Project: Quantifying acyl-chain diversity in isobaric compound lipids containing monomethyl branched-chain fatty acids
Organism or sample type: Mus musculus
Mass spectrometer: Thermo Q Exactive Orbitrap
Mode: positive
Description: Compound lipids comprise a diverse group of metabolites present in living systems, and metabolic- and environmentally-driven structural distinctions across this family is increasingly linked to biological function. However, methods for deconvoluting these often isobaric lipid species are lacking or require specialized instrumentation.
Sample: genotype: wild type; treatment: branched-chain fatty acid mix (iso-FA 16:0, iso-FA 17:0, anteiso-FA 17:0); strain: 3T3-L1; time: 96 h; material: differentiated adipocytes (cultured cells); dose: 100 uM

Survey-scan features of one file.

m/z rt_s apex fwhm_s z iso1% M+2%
529.045 175 2.5e5 18 - - -
384.308 175 2.1e5 8 - - -
477.379 176 1.4e6 7 1 39 -
318.300 176 1.2e6 10 1 17 -
463.364 176 6.0e5 8 - - -
682.483 176 5.8e5 15 2 76 -
755.530 176 5.3e5 19 2 72 -
814.074 176 4.2e5 19 - - -
398.311 176 3.9e5 9 - - -
908.631 176 3.3e5 22 - - -
259.124 176 2.3e5 7 - - -
616.463 177 7.5e5 10 1 35 -
704.998 177 3.7e5 18 - - -
880.113 177 3.4e5 19 - - -
296.258 177 2.4e5 12 - - -
959.667 177 2.2e5 21 - - -
660.466 178 8.5e5 23 2 43 -
733.517 178 7.1e5 21 2 57 -
806.562 178 5.4e5 22 - - -
638.457 178 5.0e5 15 1 32 -
611.766 178 4.5e5 22 3 109 -
558.398 178 4.4e5 21 2 48 -
931.147 178 2.9e5 21 - - -
274.273 179 7.8e5 9 1 16 -
848.769 179 6.1e5 4 - - -
694.486 179 4.7e5 24 - - -
665.471 179 4.6e5 24 - - -
836.087 179 4.6e5 18 1 20 -
679.811 179 4.2e5 24 - - -
858.100 179 4.0e5 20 - - -
577.744 179 3.9e5 20 3 87 -
563.068 179 3.8e5 19 - - -
909.134 179 3.1e5 21 - - -
690.495 179 2.7e5 18 - - -
544.055 179 2.5e5 20 - - -
894.630 179 2.4e5 16 - - -
887.623 179 2.4e5 19 - - -
645.789 180 4.4e5 24 3 112 -
582.750 180 3.5e5 21 3 66 -
456.352 180 3.2e5 10 - - -
354.284 180 2.6e5 11 - - -
460.268 180 2.3e5 9 - - -
711.504 181 6.3e5 16 2 77 -
650.795 181 4.2e5 21 - - -
792.562 181 3.2e5 16 - - -
536.390 181 3.1e5 13 2 45 -
514.374 181 2.8e5 12 3 62 -
534.052 181 2.7e5 15 3 49 -
548.727 181 2.6e5 19 3 55 -
689.491 182 8.5e5 17 2 57 -
740.525 182 6.9e5 15 2 79 -
762.535 182 6.6e5 17 2 74 -
587.423 182 5.9e5 17 2 39 -
674.505 182 5.5e5 9 1 36 -
680.146 182 4.8e5 24 - - -
631.113 182 4.8e5 22 - - -
597.091 182 4.6e5 20 3 94 -
635.785 182 4.0e5 19 3 92 -
864.605 182 3.7e5 19 2 102 -
638.959 182 3.7e5 14 - - -
684.818 182 3.6e5 22 - - -
304.299 182 3.6e5 9 1 24 -
563.403 182 3.3e5 17 - - -
894.129 182 2.6e5 19 - - -
718.510 182 7.3e5 18 - - -
288.289 182 7.0e5 11 1 18 -
835.585 182 5.2e5 20 - - -
813.572 182 5.1e5 18 - - -
886.619 182 3.6e5 21 2 100 -
565.411 182 3.5e5 14 2 64 -
699.159 182 3.4e5 24 3 128 -
378.321 182 3.2e5 8 - - -
915.640 182 3.0e5 19 - - -
871.614 182 3.0e5 18 - - -
937.654 182 2.9e5 22 2 105 -
960.168 182 2.6e5 22 - - -
733.181 182 2.3e5 23 - - -
747.857 182 2.2e5 24 - - -
616.441 183 7.4e5 16 2 49 -
665.136 183 4.4e5 22 - - -
650.461 183 3.7e5 20 - - -
587.087 183 3.3e5 17 1 27 -
748.535 183 2.9e5 14 - - -
401.124 183 2.6e5 8 - - -
842.593 184 4.5e5 18 2 92 -
582.415 184 4.3e5 18 - - -
645.967 184 3.6e5 16 - - -
339.154 184 3.1e5 7 - - -
543.397 184 2.8e5 16 2 55 -
533.718 184 2.4e5 18 - - -
553.065 184 2.4e5 18 - - -
412.326 184 2.3e5 8 - - -
944.661 184 2.2e5 19 - - -
667.478 185 6.3e5 15 2 72 -
696.499 185 6.2e5 17 - - -
791.559 185 6.0e5 18 2 88 -
769.546 185 5.4e5 16 2 92 -
719.014 185 5.0e5 16 2 56 -
334.294 185 4.6e5 8 1 19 -
594.431 185 4.3e5 14 2 61 -
